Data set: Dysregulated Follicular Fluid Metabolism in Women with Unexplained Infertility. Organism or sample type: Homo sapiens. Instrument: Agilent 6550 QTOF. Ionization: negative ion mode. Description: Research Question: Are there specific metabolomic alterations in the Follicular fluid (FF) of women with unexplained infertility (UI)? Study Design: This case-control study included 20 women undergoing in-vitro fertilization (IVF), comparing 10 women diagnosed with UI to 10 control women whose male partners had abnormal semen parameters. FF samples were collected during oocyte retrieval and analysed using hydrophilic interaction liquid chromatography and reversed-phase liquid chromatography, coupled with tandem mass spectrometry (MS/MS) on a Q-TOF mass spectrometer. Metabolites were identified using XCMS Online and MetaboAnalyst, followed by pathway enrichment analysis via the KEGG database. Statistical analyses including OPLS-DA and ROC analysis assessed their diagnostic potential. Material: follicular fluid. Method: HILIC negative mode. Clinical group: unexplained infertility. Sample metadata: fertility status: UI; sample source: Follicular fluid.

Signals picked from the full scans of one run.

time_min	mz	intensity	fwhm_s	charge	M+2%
9.37	534.8888	5.0e2	40	-	-
9.37	176.9998	4.7e2	13	-	-
9.38	210.9749	6.3e2	18	-	-
9.38	132.9980	5.4e2	7	-	-
9.38	183.8344	4.0e2	17	-	-
9.38	304.9962	3.1e2	9	-	-
9.40	254.9880	8.5e2	52	-	-
9.44	230.9861	9.2e2	14	-	-
9.44	284.9986	4.8e2	12	-	-
9.44	194.0824	4.7e2	33	-	-
9.44	177.9044	3.8e2	12	-	-
9.44	193.0877	3.6e2	14	-	-
9.49	182.9883	6.3e2	37	-	-
9.49	338.9985	4.5e2	13	-	-
9.49	391.0041	4.1e2	17	-	-
9.51	217.8500	7.0e2	71	-	-
9.51	121.0263	4.3e2	21	-	-
9.51	238.9950	3.6e2	24	-	-
9.51	273.0216	2.6e2	12	-	-
9.52	245.0937	3.2e2	6	-	-
9.54	306.9961	5.0e2	9	-	-
9.56	291.0091	8.6e2	34	-	-
9.57	258.9996	6.1e2	16	-	-
9.57	407.2808	6.0e2	23	-	-
9.57	258.8188	5.9e2	107	-	-
9.57	274.9938	5.0e2	20	-	-
9.57	333.8383	4.8e2	47	-	-
9.57	356.9993	4.7e2	9	-	-
9.57	373.9028	4.6e2	22	-	-
9.59	307.0024	6.4e2	11	-	-
9.59	264.9903	5.5e2	7	-	-
9.59	300.9945	5.0e2	6	-	-
9.59	335.9297	3.7e2	21	-	-
9.63	174.9884	7.9e2	11	-	-
9.63	330.9183	5.3e2	24	-	-
9.63	128.0105	4.5e2	22	-	-
9.63	277.1803	4.4e2	15	-	-
9.63	178.9851	3.3e2	8	-	-
9.68	244.9894	8.8e2	12	-	-
9.68	218.9895	8.4e2	12	-	-
9.68	390.9965	5.1e2	10	-	-
9.68	249.0407	4.8e2	13	-	-
9.68	211.0006	4.7e2	29	-	-
9.68	177.0196	4.6e2	10	-	-
9.68	205.1593	4.4e2	38	-	-
9.68	144.8714	4.1e2	18	-	-
9.68	185.0045	2.7e2	13	-	-
9.69	222.9971	5.6e2	19	-	-
9.69	127.0034	4.3e2	15	-	-
9.71	125.0237	1.1e3	14	-	-
9.71	133.0139	4.1e2	20	-	-
9.71	346.9965	3.8e2	15	-	-
9.71	197.0029	3.5e2	10	-	-
9.73	159.1026	5.7e2	12	-	-
9.73	302.9874	5.1e2	15	-	-
9.73	259.9218	5.0e2	19	-	-
9.73	272.9962	4.0e2	9	-	-
9.74	280.9831	6.9e2	27	-	-
9.74	355.0172	6.0e2	19	-	-
9.74	281.0050	6.0e2	23	-	-
9.74	258.9937	4.7e2	4	-	-
9.74	296.9990	4.3e2	20	-	-
9.74	176.0444	3.9e2	25	-	-
9.74	379.0095	3.5e2	10	-	-
9.76	132.9935	5.4e2	17	-	-
9.76	632.2053	4.4e2	6	-	-
9.76	123.0083	4.4e2	33	-	-
9.78	268.9853	6.3e2	12	-	-
9.78	153.0193	3.7e2	21	-	-
9.78	373.9046	3.6e2	9	-	-
9.79	323.0135	8.3e2	33	-	-
9.79	276.9945	5.8e2	12	-	-
9.79	256.9991	5.0e2	21	-	-
9.79	193.0881	4.9e2	22	-	-
9.79	245.0922	4.7e2	21	-	-
9.79	137.0239	4.4e2	35	-	-
9.79	371.9066	4.3e2	52	-	-
9.83	258.8177	6.3e2	12	-	-
9.83	394.9917	4.7e2	32	-	-
9.83	369.0004	4.0e2	23	-	-
9.88	305.0247	5.0e2	27	-	-
9.88	339.0007	4.4e2	14	-	-
9.88	147.0071	4.0e2	20	-	-
9.88	369.0361	2.8e2	10	-	-
9.88	423.0051	2.7e2	8	-	-
9.90	174.9883	1.0e3	9	-	-
9.90	256.8239	6.7e2	50	-	-
9.90	286.9906	6.2e2	33	-	-
9.90	171.0202	5.7e2	16	-	-
9.90	371.0104	3.8e2	11	-	-
9.94	284.9986	6.1e2	28	-	-
9.94	140.9963	4.7e2	32	-	-
9.94	353.0060	4.5e2	24	-	-
9.94	252.9930	4.4e2	24	-	-
9.94	292.9878	4.4e2	14	-	-
9.94	183.8346	2.9e2	14	-	-
9.95	194.9889	8.3e2	26	-	-
9.95	199.0007	6.2e2	21	-	-
9.95	101.0244	5.0e2	13	-	-
9.97	132.9903	4.9e2	11	-	-
